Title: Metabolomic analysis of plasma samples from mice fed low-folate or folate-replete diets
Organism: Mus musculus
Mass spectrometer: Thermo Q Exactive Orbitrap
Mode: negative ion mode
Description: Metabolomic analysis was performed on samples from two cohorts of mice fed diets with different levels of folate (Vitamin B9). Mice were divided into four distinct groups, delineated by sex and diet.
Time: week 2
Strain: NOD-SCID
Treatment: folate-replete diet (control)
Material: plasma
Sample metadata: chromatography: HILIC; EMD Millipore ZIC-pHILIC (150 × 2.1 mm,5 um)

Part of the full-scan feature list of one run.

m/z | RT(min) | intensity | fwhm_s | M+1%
866.561 | 11.82 | 3.6e4 | 89 | -
360.870 | 11.84 | 4.0e4 | 42 | -
146.046 | 11.86 | 1.6e5 | 10 | -
848.606 | 11.86 | 1.1e5 | 229 | -
224.916 | 11.86 | 7.5e4 | 56 | -
190.036 | 11.86 | 5.3e4 | 8 | -
236.106 | 11.88 | 6.6e4 | 78 | -
286.913 | 11.88 | 5.2e4 | 52 | -
116.929 | 11.88 | 4.3e4 | 32 | -
196.929 | 11.90 | 1.1e5 | 69 | -
310.903 | 11.90 | 8.7e4 | 46 | -
155.947 | 11.90 | 6.2e4 | 46 | -
298.914 | 11.90 | 5.9e4 | 39 | -
256.896 | 11.90 | 5.3e4 | 62 | -
235.122 | 11.90 | 3.4e4 | 65 | -
230.986 | 11.92 | 4.5e4 | 14 | -
180.959 | 11.92 | 3.6e4 | 34 | -
173.958 | 11.94 | 1.1e5 | 50 | -
204.914 | 11.94 | 3.6e4 | 33 | -
386.183 | 11.94 | 3.6e4 | 65 | -
151.040 | 11.96 | 2.0e5 | 29 | 11
162.961 | 11.96 | 8.8e4 | 32 | -
174.955 | 11.96 | 7.4e4 | 44 | -
125.025 | 11.96 | 7.3e4 | 32 | -
112.937 | 11.96 | 5.8e4 | 12 | -
220.937 | 11.96 | 4.9e4 | 27 | -
228.932 | 11.96 | 4.6e4 | 30 | -
199.960 | 11.96 | 3.5e4 | 8 | -
221.952 | 11.98 | 7.0e4 | 14 | -
257.925 | 11.98 | 5.8e4 | 40 | -
134.973 | 11.98 | 5.2e4 | 43 | -
236.922 | 11.98 | 4.8e4 | 40 | -
337.900 | 11.98 | 4.3e4 | 32 | -
237.125 | 12.00 | 3.7e5 | 96 | -
168.982 | 12.00 | 1.2e5 | 9 | -
205.973 | 12.00 | 8.7e4 | 12 | -
200.969 | 12.00 | 6.4e4 | 12 | -
145.099 | 12.00 | 5.1e4 | 15 | -
250.948 | 12.00 | 3.5e4 | 30 | -
232.925 | 12.02 | 2.4e5 | 50 | -
105.936 | 12.02 | 1.9e5 | 213 | -
136.008 | 12.02 | 1.2e5 | 12 | -
187.025 | 12.02 | 5.8e4 | 12 | -
214.940 | 12.02 | 5.4e4 | 69 | -
335.903 | 12.02 | 4.8e4 | 27 | -
913.585 | 12.02 | 3.9e4 | 11 | -
438.848 | 12.02 | 3.7e4 | 33 | -
134.961 | 12.02 | 3.4e4 | 25 | -
236.024 | 12.04 | 9.2e4 | 11 | -
406.903 | 12.04 | 5.2e4 | 23 | -
233.925 | 12.04 | 5.0e4 | 31 | -
192.920 | 12.04 | 3.8e4 | 70 | -
76.970 | 12.06 | 4.6e5 | 66 | -
308.073 | 12.06 | 2.1e5 | 11 | 19
639.138 | 12.06 | 1.6e5 | 11 | 19
336.899 | 12.06 | 1.4e5 | 50 | -
96.978 | 12.06 | 1.4e5 | 60 | -
166.976 | 12.06 | 6.7e4 | 10 | -
122.968 | 12.06 | 6.4e4 | 45 | -
661.120 | 12.06 | 6.2e4 | 10 | -
390.982 | 12.06 | 5.5e4 | 18 | -
206.047 | 12.06 | 5.2e4 | 30 | -
320.897 | 12.06 | 3.7e4 | 27 | -
396.867 | 12.06 | 3.7e4 | 23 | -
677.095 | 12.06 | 3.7e4 | 10 | -
120.013 | 12.06 | 3.4e4 | 19 | -
305.070 | 12.08 | 1.8e5 | 11 | 19
258.921 | 12.08 | 1.6e5 | 53 | -
313.005 | 12.08 | 1.3e5 | 14 | -
633.131 | 12.08 | 1.0e5 | 12 | 34
614.152 | 12.08 | 8.2e4 | 12 | 26
655.112 | 12.08 | 5.9e4 | 12 | -
312.009 | 12.08 | 3.6e4 | 11 | -
277.145 | 12.08 | 3.4e4 | 46 | -
208.935 | 12.10 | 1.2e5 | 59 | -
156.944 | 12.14 | 5.4e4 | 44 | -
321.066 | 12.14 | 4.5e4 | 25 | -
189.041 | 12.14 | 4.0e4 | 25 | -
74.994 | 12.14 | 3.8e4 | 58 | -
140.979 | 12.14 | 3.6e4 | 31 | -
197.958 | 12.16 | 4.6e4 | 57 | -
290.947 | 12.16 | 4.2e4 | 10 | -
340.932 | 12.18 | 1.6e5 | 8 | 17
270.940 | 12.18 | 1.3e5 | 10 | -
209.976 | 12.18 | 8.2e4 | 8 | -
276.932 | 12.18 | 6.3e4 | 48 | -
328.926 | 12.18 | 4.0e4 | 26 | -
110.970 | 12.18 | 3.7e4 | 7 | -
215.057 | 12.18 | 3.5e4 | 27 | -
138.988 | 12.18 | 3.4e4 | 11 | -
210.973 | 12.20 | 2.9e5 | 10 | -
198.955 | 12.20 | 1.8e5 | 63 | -
366.928 | 12.20 | 1.7e5 | 10 | 22
287.954 | 12.20 | 1.5e5 | 10 | -
262.954 | 12.20 | 1.2e5 | 8 | -
554.126 | 12.20 | 8.5e4 | 10 | -
289.950 | 12.20 | 6.8e4 | 10 | -
188.940 | 12.20 | 4.7e4 | 29 | -
269.943 | 12.20 | 4.1e4 | 8 | -
444.906 | 12.20 | 4.1e4 | 7 | -
365.932 | 12.20 | 4.0e4 | 7 | -
373.040 | 12.22 | 7.9e4 | 6 | -
348.917 | 12.22 | 6.7e4 | 10 | -
247.058 | 12.22 | 6.3e4 | 5 | -
229.047 | 12.22 | 3.9e4 | 5 | -
228.922 | 12.22 | 3.4e4 | 6 | -
238.901 | 12.23 | 7.0e4 | 5 | -
348.904 | 12.25 | 2.4e5 | 6 | -
270.926 | 12.25 | 1.9e5 | 6 | -
218.945 | 12.25 | 1.6e5 | 5 | -
330.893 | 12.25 | 1.5e5 | 8 | -
216.919 | 12.25 | 1.5e5 | 6 | -
158.935 | 12.25 | 1.2e5 | 7 | -
260.874 | 12.25 | 8.0e4 | 5 | -
336.869 | 12.25 | 5.8e4 | 7 | -
374.900 | 12.25 | 4.6e4 | 6 | -
229.003 | 12.25 | 3.9e4 | 6 | -
449.025 | 12.27 | 1.4e5 | 5 | -
253.915 | 12.27 | 1.3e5 | 7 | -
238.892 | 12.27 | 1.3e5 | 6 | -
254.912 | 12.27 | 1.2e5 | 7 | -
356.890 | 12.27 | 5.2e4 | 6 | -
358.841 | 12.27 | 5.0e4 | 5 | -
121.030 | 12.29 | 3.0e5 | 77 | -
254.904 | 12.29 | 1.1e5 | 14 | -
294.887 | 12.29 | 1.1e5 | 14 | -
472.783 | 12.29 | 8.5e4 | 12 | -
134.916 | 12.29 | 7.9e4 | 18 | -
547.947 | 12.29 | 4.2e4 | 12 | -
261.150 | 12.29 | 3.9e4 | 156 | -
241.003 | 12.29 | 3.7e4 | 7 | -
358.869 | 12.29 | 3.7e4 | 6 | -
592.734 | 12.29 | 3.6e4 | 7 | -
456.809 | 12.31 | 2.7e5 | 13 | -
96.957 | 12.31 | 2.1e5 | 5 | -
352.834 | 12.31 | 1.4e5 | 13 | -
176.934 | 12.31 | 1.3e5 | 11 | -
175.937 | 12.31 | 1.1e5 | 11 | -
238.880 | 12.31 | 9.0e4 | 12 | -
434.827 | 12.31 | 8.5e4 | 9 | -
450.791 | 12.31 | 7.5e4 | 11 | -
218.914 | 12.31 | 7.4e4 | 12 | -
156.927 | 12.31 | 7.1e4 | 13 | -
96.934 | 12.31 | 6.4e4 | 11 | -
427.998 | 12.31 | 5.8e4 | 15 | -
412.843 | 12.31 | 5.1e4 | 11 | -
221.183 | 12.31 | 4.4e4 | 82 | -
374.854 | 12.31 | 3.9e4 | 14 | -
218.906 | 12.33 | 3.3e5 | 13 | -
232.884 | 12.33 | 2.7e5 | 13 | -
330.843 | 12.33 | 2.7e5 | 11 | -
308.049 | 12.33 | 2.2e5 | 16 | -
134.865 | 12.33 | 1.4e5 | 21 | -
79.957 | 12.33 | 1.1e5 | 6 | -
185.893 | 12.33 | 4.3e4 | 7 | -
882.560 | 12.33 | 3.7e4 | 7 | -
236.884 | 12.35 | 4.8e5 | 9 | -
195.927 | 12.35 | 4.1e5 | 11 | -
176.917 | 12.35 | 3.7e5 | 11 | -
97.960 | 12.35 | 3.3e5 | 11 | -
254.895 | 12.35 | 3.1e5 | 9 | -
314.877 | 12.35 | 2.6e5 | 11 | -
292.895 | 12.35 | 1.2e5 | 8 | -
276.877 | 12.35 | 1.1e5 | 8 | -
338.855 | 12.35 | 1.1e5 | 13 | -
152.918 | 12.35 | 7.8e4 | 18 | -
198.920 | 12.35 | 7.0e4 | 9 | -
280.891 | 12.35 | 6.7e4 | 8 | -
198.928 | 12.35 | 4.6e4 | 9 | -
138.971 | 12.37 | 2.3e5 | 11 | -
406.016 | 12.37 | 1.1e5 | 12 | -
216.898 | 12.37 | 7.1e4 | 13 | -
396.826 | 12.37 | 6.5e4 | 9 | -
414.821 | 12.37 | 5.8e4 | 8 | -
374.844 | 12.37 | 3.7e4 | 6 | -
218.886 | 12.37 | 3.5e4 | 11 | -
79.957 | 12.39 | 1.1e5 | 5 | -
136.940 | 12.39 | 7.4e4 | 14 | -
190.950 | 12.39 | 6.7e4 | 5 | -
217.909 | 12.39 | 6.3e4 | 12 | -
178.913 | 12.39 | 5.6e4 | 8 | -
278.912 | 12.39 | 5.6e4 | 19 | -
96.949 | 12.39 | 4.1e4 | 8 | -
144.111 | 12.39 | 3.7e4 | 50 | -
256.891 | 12.39 | 3.6e4 | 8 | -
314.865 | 12.41 | 4.6e5 | 12 | 18
434.814 | 12.41 | 2.2e5 | 12 | 25
296.974 | 12.41 | 1.6e5 | 8 | -
191.089 | 12.41 | 8.3e4 | 6 | -
458.804 | 12.41 | 6.2e4 | 9 | -
554.764 | 12.41 | 6.1e4 | 11 | -
822.583 | 12.41 | 4.6e4 | 69 | -
93.019 | 12.41 | 4.5e4 | 38 | -
186.116 | 12.41 | 4.2e4 | 14 | -
182.965 | 12.41 | 4.1e4 | 11 | -
330.852 | 12.41 | 3.5e4 | 12 | -
116.080 | 12.41 | 3.4e4 | 18 | -
288.988 | 12.43 | 4.4e5 | 8 | -
390.037 | 12.43 | 1.1e5 | 6 | -
576.759 | 12.43 | 6.5e4 | 12 | -
